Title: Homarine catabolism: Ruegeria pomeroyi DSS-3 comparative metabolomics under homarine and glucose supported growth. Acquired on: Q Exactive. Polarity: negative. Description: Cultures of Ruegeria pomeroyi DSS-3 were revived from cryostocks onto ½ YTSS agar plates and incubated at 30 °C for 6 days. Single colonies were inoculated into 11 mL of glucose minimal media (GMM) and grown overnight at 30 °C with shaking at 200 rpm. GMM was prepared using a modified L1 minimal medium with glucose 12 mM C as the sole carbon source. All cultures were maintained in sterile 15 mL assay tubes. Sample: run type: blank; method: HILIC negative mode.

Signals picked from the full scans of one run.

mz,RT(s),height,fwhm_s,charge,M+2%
272.884,981,4.8e4,7,-,-
226.817,981,4.6e4,80,-,-
195.905,982,6.4e4,46,-,-
76.987,982,5.5e4,45,-,-
156.056,982,5.3e4,19,-,-
137.046,982,5.0e4,25,-,-
156.939,982,3.7e4,14,-,-
193.072,983,4.8e4,50,-,-
61.009,984,4.3e4,23,-,-
94.003,985,6.7e4,22,-,-
61.003,985,6.6e4,22,-,-
107.037,985,5.1e4,20,-,-
82.960,985,5.0e4,22,-,-
72.992,985,4.8e4,38,-,-
191.093,985,4.7e4,30,-,-
95.024,985,1.8e5,67,-,-
138.066,985,1.8e5,31,-,-
98.023,985,1.8e5,83,-,-
66.008,985,1.6e5,9,-,-
65.997,985,1.5e5,17,-,-
180.957,985,1.5e5,229,-,-
108.019,985,1.3e5,24,-,-
69.008,985,8.6e4,35,-,-
97.003,985,4.9e4,12,-,-
151.062,985,4.8e4,22,-,-
110.024,985,4.2e4,13,-,-
84.027,985,3.7e4,27,-,-
162.078,985,3.6e4,11,-,-
283.629,985,3.4e4,8,-,-
110.035,986,1.9e5,67,-,-
214.080,986,1.3e5,254,-,-
84.019,986,7.8e4,24,-,-
188.939,986,5.3e4,19,-,-
160.062,986,4.9e4,50,-,-
135.066,986,4.7e4,12,-,-
98.966,986,4.0e4,38,-,-
186.078,987,1.6e5,58,-,-
228.931,987,5.5e4,63,-,-
203.093,987,5.5e4,26,-,-
154.061,987,4.5e4,30,-,-
123.901,987,4.2e4,9,-,-
92.049,988,8.5e4,56,-,-
151.050,988,4.5e4,55,-,-
180.077,991,4.4e4,25,-,-
115.050,991,3.8e4,7,-,-
126.030,991,3.5e4,30,-,-
158.035,991,3.5e4,10,-,-
61.015,992,7.4e4,58,-,-
80.916,992,3.5e4,4,-,-
221.154,993,3.5e4,12,-,-
238.888,994,3.9e4,7,-,-
192.910,994,3.6e4,7,-,-
199.062,994,3.5e4,20,-,-
73.016,995,3.7e4,10,-,-
168.040,995,3.4e4,8,-,-
76.003,995,3.4e4,10,-,-
211.073,995,3.3e4,11,-,-
118.040,996,2.6e5,47,-,-
61.036,996,1.2e5,15,-,-
238.948,996,5.6e4,95,-,-
272.883,996,5.5e4,9,-,-
255.100,996,4.8e4,17,-,-
205.072,996,4.3e4,7,-,-
139.975,996,3.4e4,7,-,-
61.016,997,7.8e4,9,-,-
61.026,997,5.3e4,27,-,-
203.093,997,3.9e4,5,-,-
78.966,997,3.4e4,27,-,-
200.094,998,5.4e4,48,-,-
183.067,998,5.0e4,20,-,-
262.907,1000,3.9e4,33,-,-
88.987,1000,3.6e4,30,-,-
101.034,1003,4.2e4,10,-,-
222.914,1004,9.6e4,36,-,-
255.100,1004,4.4e4,7,-,-
132.019,1004,4.2e4,16,-,-
241.084,1004,3.8e4,8,-,-
192.910,1004,3.8e4,9,-,-
214.933,1005,4.9e4,127,-,-
172.976,1007,6.7e4,104,-,-
214.081,1008,8.3e4,10,-,-
283.629,1008,3.4e4,43,-,-
157.011,1009,4.2e4,40,-,-
196.062,1009,4.0e4,15,-,-
232.083,1009,3.6e4,9,-,-
203.093,1012,4.1e4,18,-,-
228.069,1012,4.0e4,11,-,-
122.966,1013,8.4e4,44,-,-
61.016,1013,5.7e4,10,-,-
176.082,1014,4.3e4,12,-,-
134.959,1014,4.1e4,12,-,-
85.039,1014,3.4e4,21,-,-
141.965,1015,3.4e4,11,-,-
130.040,1016,2.5e5,45,-,-
107.043,1016,2.1e5,50,-,-
172.062,1016,1.2e5,5,-,-
161.046,1016,1.1e5,20,-,-
173.046,1016,1.0e5,15,-,-
133.040,1016,9.4e4,12,-,-
280.905,1016,5.8e4,10,-,-
135.067,1016,5.0e4,65,-,-
205.073,1016,4.4e4,28,-,-
179.057,1016,4.2e4,37,-,-
156.056,1016,4.2e4,17,-,-
200.057,1016,4.0e4,19,-,-
174.078,1016,3.5e4,27,-,-
61.036,1017,9.0e4,19,-,-
66.008,1018,3.1e5,5,-,-
100.984,1018,1.6e5,208,-,-
105.935,1018,1.1e5,7,-,-
61.003,1018,8.0e4,5,-,-
98.955,1018,6.9e4,5,-,-
99.925,1018,6.2e4,10,-,-
112.039,1018,4.7e4,12,-,-
152.917,1018,4.5e4,8,-,-
115.002,1018,4.2e4,41,-,-
123.901,1018,3.8e4,30,-,-
107.037,1019,4.4e4,34,-,-
61.026,1019,3.6e4,17,-,-
135.055,1020,7.9e4,10,-,-
154.061,1020,3.8e4,13,-,-
82.960,1021,4.0e4,27,-,-
137.046,1021,3.7e4,12,-,-
182.955,1023,4.1e4,10,-,-
133.013,1023,4.4e4,7,-,-
94.003,1025,6.3e4,15,-,-
193.072,1025,6.3e4,37,-,-
120.019,1025,5.7e4,18,-,-
61.017,1027,4.9e4,6,-,-
134.960,1028,3.6e4,33,-,-
214.081,1029,8.7e4,11,-,-
61.026,1033,4.6e4,34,-,-
160.062,1034,5.2e4,10,-,-
166.956,1035,7.3e4,25,-,-
61.014,1035,6.9e4,14,-,-
112.039,1035,4.0e4,15,-,-
200.094,1035,3.6e4,7,-,-
174.066,1037,5.9e4,19,-,-
156.056,1037,4.7e4,10,-,-
204.089,1037,4.6e4,24,-,-
146.054,1037,4.3e4,17,-,-
183.067,1037,4.1e4,7,-,-
135.019,1037,3.6e4,6,-,-
144.974,1038,5.0e4,68,-,-
101.034,1039,6.0e4,30,-,-
122.035,1040,1.7e5,4,-,-
162.959,1040,9.1e4,202,-,-
61.007,1040,3.3e4,4,-,-
61.027,1041,5.1e4,31,-,-
67.029,1042,8.8e4,48,-,-
76.987,1042,6.6e4,14,-,-
151.061,1042,4.6e4,60,-,-
104.024,1042,3.8e4,14,-,-
61.017,1043,8.0e4,8,-,-
98.966,1043,4.2e4,36,-,-
165.018,1045,4.5e4,23,-,-
228.070,1045,3.5e4,15,-,-
188.954,1046,4.3e4,103,-,-
133.984,1046,3.4e4,10,-,-
228.089,1048,4.9e4,51,-,-
115.002,1049,3.9e4,8,-,-
205.072,1051,3.8e4,19,-,-
158.071,1052,3.4e4,14,-,-
155.058,1053,4.6e4,18,-,-
157.011,1053,3.9e4,14,-,-
156.939,1053,3.8e4,17,-,-
182.955,1053,3.6e4,24,-,-
256.890,1054,3.8e4,7,-,-
61.018,1055,5.7e4,11,-,-
122.035,1057,2.8e5,15,-,-
95.024,1057,1.5e5,7,-,-
202.073,1057,9.3e4,16,-,-
126.030,1057,5.1e4,29,-,-
137.046,1057,4.8e4,12,-,-
142.040,1057,3.4e4,7,-,-
328.878,1057,3.4e4,10,-,-
164.082,1058,4.6e4,30,-,-
225.089,1058,4.6e4,36,-,-
174.078,1058,4.1e4,8,-,-
262.907,1058,4.1e4,18,-,-
160.062,1058,3.7e4,31,-,-
98.966,1059,3.6e4,7,-,-
66.008,1061,2.4e5,5,-,-
94.003,1061,6.7e4,10,-,-
112.039,1061,5.1e4,16,-,-
151.061,1061,4.9e4,10,-,-
104.024,1061,4.3e4,7,-,-
157.011,1062,4.3e4,17,-,-
204.913,1063,4.2e4,10,-,-
61.016,1063,6.6e4,5,-,-
61.015,1064,6.4e4,7,-,-
103.039,1064,4.4e4,26,-,-
187.062,1065,1.3e5,14,-,-
144.056,1065,1.3e5,6,-,-
134.071,1065,8.1e4,14,-,-
156.056,1065,5.5e4,51,-,-
188.057,1065,5.2e4,24,-,-
183.067,1065,4.1e4,47,-,-
196.062,1065,4.0e4,5,-,-
218.104,1065,3.5e4,7,-,-
